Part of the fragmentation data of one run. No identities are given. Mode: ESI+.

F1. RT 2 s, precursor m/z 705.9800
602.0251 294
604.0328 55
644.0120 999
645.0182 69
685.9750 97
705.9807 488

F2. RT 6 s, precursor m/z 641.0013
317.4967 138
602.0245 999

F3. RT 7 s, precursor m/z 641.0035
602.0259 999
603.0273 262

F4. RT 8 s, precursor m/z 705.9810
518.0010 42
602.0232 139
622.0306 53
644.0105 999
645.0125 164
705.9840 313

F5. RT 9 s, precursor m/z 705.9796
582.0276 51
602.0190 165
622.0283 43
644.0101 999
645.0126 176
685.9836 79
705.9813 372

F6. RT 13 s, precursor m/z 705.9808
89.1071 94
227.1143 303
241.1298 999
242.1293 166
249.0954 115
271.0778 181
285.0916 184
475.1904 80
533.1818 90
547.1943 106

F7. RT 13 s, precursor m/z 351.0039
178.0324 54
212.0773 53
221.0181 111
246.1362 57
256.1158 41
285.0944 999
286.0975 96
287.0521 101

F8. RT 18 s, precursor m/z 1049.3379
362.0971 108
365.1059 999
366.1095 134

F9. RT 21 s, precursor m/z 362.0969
127.0400 65
136.0758 93
165.0547 73
170.9969 59
182.0339 69
185.0418 276
191.0390 84
203.0526 999
261.0281 81
279.0386 65

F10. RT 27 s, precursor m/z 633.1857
159.0267 152
187.0350 48
203.0528 118
235.0125 47
291.0704 57
365.1046 999
366.1069 100

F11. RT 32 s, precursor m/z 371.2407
118.0862 434
167.1166 57
194.1305 62
195.1143 784
196.1178 72
237.1376 47
254.1618 999
255.1669 133

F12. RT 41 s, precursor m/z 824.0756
135.0016 65
203.0522 999
203.1193 46
204.0555 67
365.1073 234
622.0290 60
644.0142 527
645.0132 87

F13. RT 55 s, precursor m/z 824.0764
135.0020 57
158.9632 50
174.0914 57
186.0918 50
203.0527 999
204.0556 53
365.1081 50
644.0068 448
645.0119 117

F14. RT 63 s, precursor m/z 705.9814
365.1071 57
602.0208 189
622.0309 93
644.0116 999
645.0120 110
705.9808 409

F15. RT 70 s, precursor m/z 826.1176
188.0717 349
189.0721 47
203.0539 268
205.0970 212
622.0284 999
623.0351 137
644.0124 113

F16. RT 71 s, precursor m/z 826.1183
188.0719 358
189.0712 53
203.0527 235
205.0975 141
622.0295 999
623.0311 263
644.0118 123

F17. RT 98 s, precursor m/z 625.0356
477.9888 42
540.0059 109
622.0287 999
623.0317 170

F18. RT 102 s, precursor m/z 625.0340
477.9897 41
540.0064 111
622.0286 999
623.0319 177

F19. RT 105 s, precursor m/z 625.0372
477.9904 42
540.0063 109
622.0288 999
623.0318 180

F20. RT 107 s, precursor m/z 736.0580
115.0389 105
131.0037 71
149.0127 112
330.9944 58
622.0254 230
644.0084 999
645.0166 173

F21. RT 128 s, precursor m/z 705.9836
602.0289 216
622.0357 91
644.0096 999
645.0092 165
685.9794 55
705.9775 482

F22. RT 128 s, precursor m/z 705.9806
84.9605 63
582.0085 46
602.0208 285
603.0215 51
644.0109 999
645.0190 147
705.9819 310

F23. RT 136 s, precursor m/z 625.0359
477.9894 46
540.0057 112
622.0287 999
623.0317 171

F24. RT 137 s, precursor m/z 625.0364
477.9892 41
540.0060 107
622.0287 999
623.0309 174

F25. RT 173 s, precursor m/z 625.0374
477.9897 45
540.0065 108
622.0286 999
623.0319 175

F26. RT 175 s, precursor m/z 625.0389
477.9897 46
540.0062 113
622.0285 999
623.0315 179

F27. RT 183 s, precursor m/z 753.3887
129.0534 44
158.0934 44
175.1209 36
368.2313 78
513.3101 33
622.0349 66
711.9341 52
729.9328 78
753.3901 999

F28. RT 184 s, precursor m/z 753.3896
135.0022 61
175.1245 82
368.2350 124
369.1364 48
582.0180 49
622.0327 90
711.9252 62
753.3854 999

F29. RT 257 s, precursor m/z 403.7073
70.0660 157
120.0806 999
169.0961 143
217.1325 210
219.1499 355
222.1295 80
227.1037 91
245.1173 260
247.1463 239
300.1693 122

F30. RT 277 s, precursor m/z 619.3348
331.9535 141
351.9599 88
393.9717 230
413.9779 145
415.9719 122
455.9877 204
475.9932 223
477.9894 398
540.0065 999
558.0167 331

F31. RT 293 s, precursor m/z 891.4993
136.0751 537
169.1346 217
181.0966 396
197.1292 285
211.1425 274
292.1292 999
342.2393 385
421.1755 405
730.3745 175
891.5002 611

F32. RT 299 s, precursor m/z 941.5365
136.0754 559
169.1343 220
181.0977 391
197.1282 226
211.1441 209
292.1294 999
421.1721 653
441.3067 286
730.3759 174
941.5351 603

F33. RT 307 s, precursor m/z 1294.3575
227.1027 232
265.1200 251
326.1730 169
455.2648 144
491.2193 999
492.2253 178
583.3219 323
584.3225 78
887.9700 97
1073.5272 162

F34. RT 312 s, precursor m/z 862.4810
169.1337 31
338.1278 32
437.2067 35
438.2115 34
473.2848 61
741.9323 32
812.4526 61
812.9525 42
862.4792 999

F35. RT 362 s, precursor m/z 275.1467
115.0557 446
135.0435 999
136.0464 93
143.0498 401
145.0628 105
159.0406 130
171.0462 244
173.0590 215
201.0543 918
202.0585 129

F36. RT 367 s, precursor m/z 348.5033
281.1407 69
285.9394 54
308.1254 999
309.1250 125

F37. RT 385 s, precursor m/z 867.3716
437.1945 61
453.1677 999
454.1693 228
455.1664 129

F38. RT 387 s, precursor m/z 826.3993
135.0005 89
203.0516 51
220.0361 233
221.0408 87
250.0484 164
361.2747 999
362.2772 265
363.2749 59
580.3020 154
581.3170 77

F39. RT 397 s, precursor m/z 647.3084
334.1412 999
335.1446 212
336.1564 178
337.1061 45
337.1606 43

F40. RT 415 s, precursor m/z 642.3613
188.0920 64
220.0368 117
339.2898 999
340.2926 222

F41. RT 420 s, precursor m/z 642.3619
122.0600 80
140.0693 100
152.0700 141
188.0916 466
220.0382 106
339.2892 999
340.2930 309
540.3093 140
558.3198 257
559.3212 90

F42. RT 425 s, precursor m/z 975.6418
104.1071 92
184.0737 220
339.2893 104
459.2489 42
478.3297 50
496.3404 999
497.3428 268
498.3436 45
502.2911 126

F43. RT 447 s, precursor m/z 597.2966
155.0103 167
184.0731 999
185.0754 105
201.0562 72
227.0710 95
286.1424 115
312.1574 73
341.3048 994
342.3079 96
594.3771 76

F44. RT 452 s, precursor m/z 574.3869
125.0011 61
184.0735 999
389.3051 69
572.0391 41

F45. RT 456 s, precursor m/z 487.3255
184.0729 17
312.3182 17
313.3202 15
341.3088 32
342.3103 38
343.3111 103
344.3148 16
485.2928 19
485.7871 27
487.3259 999

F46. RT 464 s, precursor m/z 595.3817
86.0963 70
104.1057 62
135.0430 57
184.0740 802
185.0840 56
310.1428 50
433.2859 73
512.2023 148
513.2133 73
595.3807 999

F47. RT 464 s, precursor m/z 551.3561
125.0006 41
184.0728 423
185.0751 46
489.2903 61
491.2552 30
551.3561 999

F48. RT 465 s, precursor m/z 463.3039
184.0750 36
294.3196 101
312.3275 43
345.2424 49
463.3031 999

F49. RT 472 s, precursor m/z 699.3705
99.0434 121
109.1024 45
184.0747 350
341.3044 73
395.3111 65
439.3401 999
440.3436 334
697.4516 50

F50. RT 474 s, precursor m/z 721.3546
184.0736 999
265.0085 92
283.0195 732
341.3087 80
439.3382 150
440.3456 75
461.3275 264
462.3294 88
549.4877 87
721.3502 356

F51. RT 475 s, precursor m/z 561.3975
184.0727 50
425.3287 38
561.3981 999

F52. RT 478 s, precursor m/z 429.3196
85.0282 67
158.9657 30
311.2955 144
384.3305 61
429.3190 999

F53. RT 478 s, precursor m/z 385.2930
94.0652 29
123.0419 28
320.3311 41
324.3270 179
338.3415 204
339.3493 130
385.2932 999

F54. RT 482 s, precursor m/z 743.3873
111.1166 17
184.0709 65
195.0038 45
489.3549 22
599.4987 104
600.5047 57
601.5139 19
613.3499 24
614.3516 16
743.3853 999

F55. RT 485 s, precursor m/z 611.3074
184.0772 13
200.9531 20
225.1161 8
283.2615 10
341.3052 49
342.3130 23
449.3632 31
473.3273 13
571.3248 9
611.3068 999

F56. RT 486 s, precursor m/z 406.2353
184.0710 82
374.3191 108
404.3491 79
406.2344 999

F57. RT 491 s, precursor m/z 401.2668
86.0965 55
283.2599 45
296.2999 99
297.3037 43
310.3101 79
311.2952 155
352.3575 999
353.3598 292
354.3641 84
401.2651 155

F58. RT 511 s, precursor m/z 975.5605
353.2686 542
354.2746 101
484.2453 49
643.5242 250
644.0102 258
644.5312 47
975.5645 999

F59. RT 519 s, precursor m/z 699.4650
146.9808 36
184.0724 171
335.2536 22
495.4430 28
517.3920 30
517.4223 35
561.4835 23
641.4086 36
697.4414 31
699.4672 999

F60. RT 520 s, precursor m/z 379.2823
111.0347 82
113.0167 75
129.0482 81
145.0444 60
321.1274 57
336.1702 59
363.3135 64
365.3044 59
377.1816 67
379.2806 999

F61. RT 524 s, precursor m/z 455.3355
85.0279 91
123.0428 37
184.0751 77
311.2974 37
455.3350 999

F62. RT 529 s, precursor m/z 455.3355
144.1039 14
184.0727 25
455.3342 999

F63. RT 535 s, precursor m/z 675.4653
184.0730 999
533.4175 49
551.5009 44
672.4365 52
675.4652 641

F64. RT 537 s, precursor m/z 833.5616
184.0729 516
185.0770 31
830.5514 22
831.5572 30
833.5587 999

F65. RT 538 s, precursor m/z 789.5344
184.0732 999
185.0774 60
786.5991 46
789.5328 670

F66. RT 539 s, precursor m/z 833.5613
184.0730 999
185.0760 110
830.5500 47
833.5584 484

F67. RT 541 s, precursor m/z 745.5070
181.0801 6
184.0732 126
185.0764 6
195.0007 8
309.2760 7
589.4775 10
601.5109 6
605.5524 6
743.4878 9
745.5078 999

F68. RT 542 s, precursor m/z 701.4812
184.0734 999
701.4807 820

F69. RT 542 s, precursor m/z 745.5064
184.0724 522
195.0020 61
313.2779 35
507.4069 42
589.4827 44
601.5034 32
607.4969 33
677.5362 30
742.5286 35
745.5076 999

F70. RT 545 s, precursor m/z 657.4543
181.0809 27
184.0744 44
209.0808 29
223.0937 30
267.1589 37
313.2762 28
377.2426 107
378.2518 46
655.3576 27
657.4534 999

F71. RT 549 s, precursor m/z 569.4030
173.1275 36
184.0740 193
235.1308 45
251.0857 34
566.2374 54
566.6290 104
567.6384 51
569.4023 999

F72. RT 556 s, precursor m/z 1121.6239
184.0718 131
544.3378 68
545.3413 45
653.5482 24
725.5350 23
726.5739 22
782.5737 39
808.5807 25
843.3918 25
1121.6229 999

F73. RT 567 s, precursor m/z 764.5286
120.9654 171
164.0081 315
184.0731 999
381.3009 468
601.5211 117
623.4999 232
625.5162 397
626.5264 144
721.4785 136
764.5210 224

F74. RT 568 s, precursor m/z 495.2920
123.0406 44
179.1047 44
184.0743 79
321.1320 40
423.2721 235
424.2739 63
493.2367 66
493.3126 61
493.3499 79
495.2894 999

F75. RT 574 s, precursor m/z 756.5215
184.0733 999
185.0764 58
313.2766 41
597.4871 83
598.4899 63
599.5021 200
600.5074 58
615.4980 142
616.5036 58
617.5040 41

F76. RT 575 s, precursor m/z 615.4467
95.0872 162
123.0415 176
181.0826 156
264.2710 212
329.2422 373
369.2977 171
509.4644 256
613.3267 183
613.4464 310
615.4445 999

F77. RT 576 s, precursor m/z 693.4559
184.0735 999
211.0944 58
358.3104 317
359.3117 86
437.2126 96
505.3526 154
506.3502 44
549.4901 87
691.5078 189
693.4540 913

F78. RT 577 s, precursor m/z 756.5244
184.0736 999
423.3087 155
424.3170 45
597.4933 53
599.5016 94
615.4966 128
616.4996 72

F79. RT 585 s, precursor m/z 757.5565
184.0732 999
185.0759 57
401.2638 502
402.2677 104

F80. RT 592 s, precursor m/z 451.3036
123.0411 53
203.1047 41
209.0770 67
253.1041 39
391.2322 49
448.2924 42
449.1941 59
449.2476 47
449.2845 61
451.3039 999

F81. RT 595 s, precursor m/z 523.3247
86.0976 10
184.0750 83
281.1322 7
298.3468 9
451.3020 171
452.3058 43
453.3044 10
521.3150 9
521.3538 8
523.3241 999

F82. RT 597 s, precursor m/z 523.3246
86.0971 10
124.9978 7
184.0715 101
185.0781 10
270.3223 8
451.3011 129
452.3093 32
481.2874 7
521.3781 10
523.3241 999

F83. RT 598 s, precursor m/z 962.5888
184.0729 12
264.2674 10
681.3475 79
682.3476 31
683.3621 70
684.3625 26
685.3674 15
736.5356 11
799.5316 13
962.5898 999

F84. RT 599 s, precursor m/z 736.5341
184.0733 21
282.2784 37
554.5150 42
555.5165 15
572.5195 19
575.5035 14
601.5177 47
733.5958 33
734.5922 16
736.5338 999

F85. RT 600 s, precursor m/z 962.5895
184.0711 116
264.2717 162
367.1810 67
369.1887 80
620.6356 78
638.6477 85
683.3578 184
736.5368 166
737.5367 65
962.5903 999

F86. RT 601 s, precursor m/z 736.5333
184.0729 22
337.2727 18
359.2609 7
592.5007 11
593.5091 9
597.4877 7
601.5175 37
733.5909 31
734.5997 17
736.5327 999

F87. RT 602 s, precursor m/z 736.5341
180.1381 12
184.0728 16
334.1419 20
337.2748 46
364.2620 13
482.3134 12
601.5205 30
733.5928 26
734.5940 17
736.5338 999

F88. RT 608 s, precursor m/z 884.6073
184.0731 54
220.0354 12
267.9030 14
283.0196 13
285.9183 12
467.2174 16
597.4883 17
865.3808 15
882.3970 25
884.6052 999

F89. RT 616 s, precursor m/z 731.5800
184.0736 420
186.0774 116
204.0860 142
264.2693 133
321.2412 137
337.2745 101
552.4985 232
589.5208 438
590.5239 213
731.5798 999

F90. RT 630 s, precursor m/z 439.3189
123.0415 43
173.0213 999
174.0237 132
437.2155 60
439.3159 166

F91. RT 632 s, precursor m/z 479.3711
165.0547 75
173.0210 999
174.0250 126
181.0864 98
193.0815 85
235.1288 76
307.1478 75
339.2898 279
439.3180 307
479.3654 406

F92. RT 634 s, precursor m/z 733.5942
85.1008 52
184.0732 96
313.2729 146
321.2389 210
437.3644 58
589.5169 196
590.5228 87
597.4875 417
731.5775 802
733.5945 999

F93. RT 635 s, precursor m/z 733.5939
164.0088 82
184.0726 140
313.2746 174
321.2403 163
505.3848 73
589.5201 211
595.4655 91
597.4848 508
731.5783 896
733.5933 999

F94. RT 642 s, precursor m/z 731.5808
146.9802 68
184.0730 182
321.2390 155
322.2453 39
323.2530 59
411.3470 59
475.3373 56
589.5174 84
729.5625 57
731.5792 999

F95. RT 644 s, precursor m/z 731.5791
146.9798 50
184.0729 229
321.2401 209
411.3477 39
475.3409 44
545.4528 40
589.5197 58
615.5015 55
729.5655 62
731.5794 999

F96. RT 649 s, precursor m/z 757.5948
164.0076 132
184.0739 383
319.2265 95
321.2397 115
599.5087 90
621.4866 549
622.4893 65
719.4576 63
755.5748 87
757.5949 999

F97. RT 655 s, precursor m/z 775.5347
184.0730 999
185.0753 58
337.2766 49
339.2953 59
497.3101 63
519.2949 57
605.5146 47
773.5638 51
773.6055 68
775.5355 534

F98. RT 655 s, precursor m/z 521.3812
184.0735 78
271.1907 85
299.2232 190
321.2007 90
411.3481 220
433.3250 78
474.4655 157
502.4576 112
518.3787 75
521.3809 999

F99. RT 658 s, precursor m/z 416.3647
150.0677 204
151.0751 999
152.0807 157
177.0901 45
191.1070 231
192.1097 42
416.3639 260

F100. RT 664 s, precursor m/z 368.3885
102.0917 48
123.0402 48
165.0497 37
179.0719 38
181.0821 41
183.0650 46
237.1094 93
311.1773 45
334.2833 54
368.3893 999

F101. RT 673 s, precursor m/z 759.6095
120.9660 347
164.0077 651
184.0732 161
599.5088 379
621.4875 643
622.4922 187
623.4977 149
719.4734 203
757.5978 518
759.6135 999

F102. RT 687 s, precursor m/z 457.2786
123.0423 114
123.0780 57
181.0849 57
183.0622 48
211.0932 100
249.1090 61
457.2784 999

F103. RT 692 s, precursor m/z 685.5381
81.0697 49
123.0425 48
135.1161 56
383.3149 51
575.5110 50
576.4977 58
597.4887 49
683.3845 53
683.4321 82
685.5387 999

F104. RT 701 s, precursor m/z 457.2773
123.0433 121
137.0601 90
179.0654 53
209.0804 65
255.1215 56
267.1273 51
455.2225 75
457.2790 999

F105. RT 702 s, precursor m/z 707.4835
155.0720 50
184.0744 413
409.3341 59
551.5062 76
639.4961 999
640.5020 394
641.5042 142
704.5680 51
705.4893 58
705.5717 190

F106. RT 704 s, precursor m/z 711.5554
123.0415 80
407.3152 133
429.2968 84
431.3119 65
573.4936 127
640.5021 336
641.4995 147
708.5086 69
709.5068 126
711.5535 999

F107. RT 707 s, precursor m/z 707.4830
155.0714 99
184.0730 264
355.2878 149
449.3296 102
551.5048 214
573.4862 120
639.4917 888
640.4982 337
705.5027 94
705.5606 999

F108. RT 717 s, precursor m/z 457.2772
123.0415 51
183.0616 56
223.0907 59
237.1091 107
267.1173 71
269.1335 53
307.1535 55
455.1902 54
457.2766 999

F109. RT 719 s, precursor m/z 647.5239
209.0773 67
383.3147 123
397.3351 69
467.4078 87
537.4916 71
559.4688 112
577.4427 836
578.4480 355
645.5044 124
647.5210 999

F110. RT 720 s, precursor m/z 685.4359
685.4359 999

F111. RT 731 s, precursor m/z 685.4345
209.0752 47
309.1322 36
323.1493 37
369.1848 35
615.4911 435
616.4966 160
617.5089 44
683.3491 67
683.4240 70
685.4387 999

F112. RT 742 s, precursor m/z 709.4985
184.0735 138
640.5641 65
641.5119 999
642.5148 456
643.5184 104
644.5985 57
706.5422 56
707.1666 44
707.3891 45
707.5057 55

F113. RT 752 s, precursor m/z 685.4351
121.0632 97
123.0422 95
181.0864 88
255.1252 70
281.1351 59
341.1498 61
351.1833 65
605.4809 63
683.4280 107
685.4362 999

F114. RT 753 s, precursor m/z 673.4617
383.3158 157
384.3190 42
405.2988 108
439.3828 42
605.4762 999
606.4788 333
607.4814 84

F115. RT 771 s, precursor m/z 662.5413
109.1017 78
383.3187 344
384.3257 83
405.2988 137
411.3461 163
433.3318 75
439.3806 77
523.4727 346
545.4604 97
662.5422 999

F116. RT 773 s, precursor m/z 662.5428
217.1082 89
383.3149 252
405.2990 229
412.3530 92
433.3264 106
495.2610 84
523.4724 169
524.4745 90
545.4613 113
662.5400 999

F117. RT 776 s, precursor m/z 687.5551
121.0623 56
181.0830 57
251.1272 72
405.2917 107
550.5031 62
571.4708 79
684.4409 135
685.4365 409
685.5756 54
687.5555 999

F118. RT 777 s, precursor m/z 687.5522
217.1035 61
383.3144 117
405.2935 97
406.3051 64
437.3672 64
459.3433 75
549.4974 87
684.4490 60
685.4337 565
687.5558 999

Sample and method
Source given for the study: food metagenome
Instrument: maXis
Extract: ethanol
Material: food and beverage
Method: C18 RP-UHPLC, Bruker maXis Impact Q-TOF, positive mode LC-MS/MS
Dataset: Global Foodomics dataset 3500
Keywords: food
